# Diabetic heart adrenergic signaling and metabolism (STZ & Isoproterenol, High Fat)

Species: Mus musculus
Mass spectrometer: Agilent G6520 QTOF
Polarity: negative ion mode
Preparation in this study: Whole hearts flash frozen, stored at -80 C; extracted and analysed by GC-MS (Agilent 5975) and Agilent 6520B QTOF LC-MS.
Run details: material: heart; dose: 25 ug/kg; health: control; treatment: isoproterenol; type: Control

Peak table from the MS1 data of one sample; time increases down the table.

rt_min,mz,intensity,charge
5.63,777.516,1.3e3,-
5.63,340.992,1.3e3,-
5.63,271.089,1.3e3,-
5.65,762.550,1.0e3,-
5.65,800.522,9.3e2,-
5.65,1002.606,8.2e2,-
5.67,1108.577,1.6e3,-
5.67,543.119,1.5e3,-
5.67,581.208,1.4e3,1
5.67,763.539,1.2e3,1
5.67,254.062,1.0e3,-
5.67,349.108,9.9e2,-
5.67,711.916,9.3e2,-
5.67,199.157,8.4e2,-
5.67,430.166,8.3e2,-
5.68,407.142,1.0e3,-
5.68,436.140,9.8e2,-
5.68,1132.642,9.4e2,-
5.68,536.135,8.4e2,-
5.70,173.108,2.6e3,-
5.70,557.116,2.6e3,-
5.70,488.230,2.2e3,1
5.70,1131.561,9.5e2,-
5.70,359.103,8.8e2,-
5.72,761.533,2.5e3,-
5.72,465.143,1.8e3,-
5.72,777.493,1.2e3,-
5.72,1109.580,9.5e2,1
5.72,696.237,9.4e2,1
5.72,177.032,9.2e2,-
5.73,769.517,1.0e3,-
5.73,802.544,9.5e2,-
5.73,938.959,8.6e2,-
5.75,805.525,2.5e3,-
5.75,161.036,1.8e3,-
5.75,207.002,8.0e2,-
5.75,154.937,7.9e2,-
5.77,486.119,4.1e3,-
5.78,891.564,4.2e3,-
5.78,304.041,1.3e3,-
